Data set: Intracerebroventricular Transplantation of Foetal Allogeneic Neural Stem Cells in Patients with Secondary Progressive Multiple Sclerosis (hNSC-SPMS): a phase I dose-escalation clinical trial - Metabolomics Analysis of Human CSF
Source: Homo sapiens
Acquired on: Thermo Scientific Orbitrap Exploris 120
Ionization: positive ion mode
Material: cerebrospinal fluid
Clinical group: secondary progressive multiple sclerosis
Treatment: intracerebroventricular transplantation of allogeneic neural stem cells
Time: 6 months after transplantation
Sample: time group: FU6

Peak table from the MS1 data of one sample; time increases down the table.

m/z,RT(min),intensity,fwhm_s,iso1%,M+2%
300.0614,3.31,1.8e5,2,-,-
299.0795,3.31,1.3e5,2,-,-
264.0902,3.31,4.5e5,1,-,-
659.2248,3.31,3.9e5,3,-,-
281.0519,3.31,3.1e5,3,-,-
298.0821,3.31,3.1e5,3,-,-
322.0778,3.31,2.9e5,2,-,-
207.0325,3.31,2.8e5,2,-,-
373.0809,3.31,2.5e5,3,-,-
691.1096,3.31,2.5e5,2,-,-
666.0884,3.31,1.7e5,3,-,-
784.5741,3.31,1.7e5,4,-,-
834.5982,3.31,1.6e5,4,-,-
597.1363,3.31,1.4e5,2,-,-
158.4126,3.31,1.3e5,2,-,-
299.0617,3.32,5.4e5,3,-,-
242.0739,3.32,2.0e5,2,-,-
73.0465,3.32,1.7e5,2,-,-
225.0429,3.32,1.7e5,2,-,-
618.1277,3.32,6.8e5,2,51,-
429.0888,3.32,5.4e5,3,33,-
654.2106,3.32,5.0e5,2,38,-
770.1260,3.32,4.7e5,2,-,-
249.0585,3.32,2.3e5,2,-,-
622.0960,3.32,2.0e5,3,-,-
769.1252,3.33,4.4e5,3,-,-
660.2232,3.33,2.5e5,2,-,-
519.1389,3.33,5.3e5,2,-,-
608.8777,3.33,2.6e5,2,-,-
702.2144,3.33,3.2e5,2,-,-
537.1499,3.33,1.8e5,2,-,-
918.5421,3.33,1.3e5,1,-,-
80.0495,3.34,5.3e5,2,-,-
114.0735,3.34,2.1e5,2,-,-
69.0447,3.34,1.5e5,2,-,-
113.0711,3.34,1.4e5,2,-,-
704.2125,3.34,1.2e5,1,32,-
105.9537,3.34,1.1e5,2,-,-
158.0965,3.34,9.5e4,1,-,-
709.1677,3.34,2.4e5,2,-,-
447.0997,3.34,2.0e5,1,-,-
691.1382,3.34,1.7e5,1,-,-
912.1976,3.34,1.1e5,1,71,-
217.1046,3.34,9.7e4,1,-,-
667.1766,3.34,9.5e4,2,-,-
807.5748,3.34,5.6e4,1,-,-
554.1762,3.35,6.7e5,2,54,-
103.9555,3.35,2.1e5,4,-,-
745.1544,3.35,1.8e5,8,-,-
487.1091,3.35,1.7e5,21,-,-
102.1279,3.35,1.7e5,2,-,-
703.2143,3.35,1.4e5,2,-,-
130.1591,3.35,1.3e5,2,-,-
686.1827,3.35,1.3e5,2,-,-
719.2054,3.35,1.3e5,1,-,-
174.1277,3.35,1.0e5,2,-,-
918.1539,3.35,1.0e5,2,-,-
783.0689,3.35,7.8e4,2,-,-
480.1575,3.35,7.0e4,2,-,-
880.2621,3.35,6.2e4,1,-,-
877.5738,3.35,5.8e4,1,-,-
88.0759,3.35,5.8e4,1,-,-
676.8648,3.35,5.2e4,1,-,-
780.1910,3.35,6.9e5,1,60,49
693.1174,3.35,1.6e5,2,58,38
746.1545,3.35,1.5e5,2,58,-
714.2505,3.35,7.6e4,1,-,-
213.1417,3.35,6.3e4,2,-,-
797.3798,3.35,5.9e4,1,-,-
147.9774,3.35,5.0e4,2,-,-
932.2039,3.35,4.3e4,4,-,-
248.1476,3.37,1.2e5,3,28,-
739.6066,3.37,1.7e5,1,45,-
341.3051,3.38,5.7e5,2,22,-
124.0870,3.38,2.1e5,1,-,-
83.0605,3.38,1.2e5,1,-,-
386.2751,3.38,1.1e5,2,55,-
449.2851,3.38,7.7e4,2,-,-
565.4295,3.38,6.2e4,2,27,-
267.2683,3.38,4.8e4,2,-,-
140.0683,3.38,1.6e5,4,-,-
124.0870,3.39,3.8e5,1,-,-
845.1131,3.39,2.8e5,2,67,48
85.0761,3.39,1.6e5,2,-,-
83.0605,3.39,1.5e5,1,-,-
931.2032,3.39,5.8e4,3,-,-
619.0986,3.40,4.2e5,2,47,30
614.1431,3.40,2.6e5,1,56,32
840.1575,3.40,1.2e5,1,71,73
879.1685,3.40,1.1e5,3,66,64
799.1425,3.40,7.8e4,1,60,52
723.1643,3.40,7.7e4,3,61,54
655.1334,3.40,6.9e4,4,49,-
878.2467,3.40,6.3e4,2,-,-
806.2439,3.40,6.0e4,1,-,-
701.1381,3.40,6.0e4,4,-,-
807.2446,3.40,6.0e4,1,65,-
925.1736,3.40,5.8e4,3,-,-
926.1743,3.40,5.5e4,3,71,-
748.1519,3.40,5.1e4,1,-,-
373.0807,3.40,4.9e4,2,-,-
563.1256,3.40,4.7e4,19,-,-
817.1937,3.40,4.6e5,6,72,56
123.9645,3.40,2.7e5,2,-,-
805.1492,3.40,1.1e5,1,71,51
873.1602,3.41,6.4e4,2,74,-
631.1716,3.41,4.7e4,4,63,-
880.2636,3.41,1.4e5,3,73,58
626.2160,3.41,9.3e4,3,52,-
879.2470,3.41,4.6e4,3,-,-
147.9837,3.42,2.3e5,3,-,-
649.1249,3.42,7.9e4,4,63,52
685.1872,3.42,5.0e4,3,-,-
145.9855,3.42,4.6e5,3,-,-
135.0030,3.42,1.5e5,16,-,-
105.9537,3.42,1.4e5,10,-,-
145.9792,3.42,1.0e5,17,-,-
110.5218,3.42,5.7e4,2,-,-
702.2141,3.42,6.7e5,2,62,42
486.1125,3.42,2.3e5,21,-,-
725.1437,3.42,4.6e4,4,-,-
559.0956,3.43,1.1e5,2,34,25
675.4236,3.43,1.0e5,3,55,-
521.1182,3.43,6.1e4,2,30,-
783.0693,3.43,5.4e4,3,-,-
554.1400,3.43,4.8e4,2,-,-
488.1097,3.43,4.8e4,19,-,-
145.9855,3.44,4.7e5,1,-,-
103.9555,3.44,2.4e5,9,-,-
123.9645,3.44,2.7e5,3,-,-
670.4683,3.44,6.9e4,3,48,-
147.9774,3.44,4.7e4,17,-,-
857.1059,3.45,5.5e4,3,66,46
835.1238,3.45,3.0e5,3,60,45
770.1344,3.45,5.0e4,4,-,-
727.1435,3.46,1.2e5,3,59,45
859.1298,3.46,7.4e4,3,74,63
855.1764,3.46,5.5e4,3,78,-
653.1250,3.46,4.4e4,3,-,-
693.1174,3.46,2.0e5,3,47,37
107.0606,3.47,7.7e4,4,-,-
878.1610,3.47,9.5e4,3,-,-
688.1621,3.47,9.1e4,3,54,41
854.1745,3.47,8.6e4,2,-,-
940.2312,3.47,4.6e4,2,90,77
110.0715,3.47,1.4e5,4,-,-
877.1604,3.47,9.3e4,4,-,-
123.9645,3.48,2.8e5,2,-,-
776.2327,3.49,9.6e4,5,73,45
760.2016,3.49,6.7e4,5,68,-
124.0871,3.50,6.7e5,1,5,-
99.0555,3.50,6.3e5,3,-,-
123.0793,3.50,2.4e5,4,-,-
140.0819,3.50,1.4e5,4,-,-
95.0605,3.50,6.1e4,4,-,-
98.0715,3.50,6.1e4,4,-,-
101.0348,3.50,5.1e4,4,-,-
113.0711,3.50,4.8e5,2,-,-
83.0605,3.50,4.4e5,1,-,-
87.0918,3.50,2.6e5,1,-,-
128.1184,3.50,2.4e5,2,-,-
126.1027,3.50,2.0e5,2,-,-
97.0762,3.50,1.5e5,4,-,-
101.0711,3.50,1.4e5,1,-,-
111.0919,3.50,1.3e5,2,-,-
112.0871,3.50,9.5e4,4,-,-
153.1135,3.50,8.5e4,4,-,-
122.0714,3.50,7.5e4,4,-,-
138.1027,3.50,5.5e4,2,-,-
110.5218,3.51,5.2e4,2,-,-
855.2064,3.51,4.4e4,7,-,-
99.0555,3.52,3.4e5,1,-,-
743.2605,3.52,2.5e5,4,-,-
745.2587,3.52,9.2e4,4,61,21
647.1662,3.53,5.6e4,2,-,-
507.1028,3.53,5.2e4,3,47,-
529.0847,3.53,2.6e5,3,36,24
524.1292,3.53,1.5e5,3,42,23
738.3048,3.53,1.0e5,4,58,-
953.3048,3.53,5.7e4,6,-,-
744.2614,3.54,1.6e5,5,-,-
889.2332,3.54,1.5e5,7,-,-
667.1770,3.54,7.9e4,5,-,-
950.2860,3.54,5.0e4,6,82,-
879.1593,3.54,4.7e4,3,-,-
767.1362,3.55,3.8e5,4,62,57
703.4550,3.55,2.9e5,4,50,-
103.9555,3.55,2.4e5,2,-,-
698.4996,3.55,1.1e5,4,45,-
595.1556,3.55,6.4e4,2,-,-
431.0680,3.55,4.6e4,2,-,-
780.1913,3.56,4.3e5,2,78,63
171.1492,3.56,7.6e4,17,-,-
727.1438,3.56,5.5e4,2,53,39
110.5218,3.56,4.6e4,4,-,-
936.2200,3.56,4.6e4,8,-,-
719.2281,3.56,1.5e5,4,43,-
890.2339,3.56,1.2e5,7,90,58
431.9173,3.56,7.0e4,14,-,-
83.0605,3.56,4.4e5,1,-,-
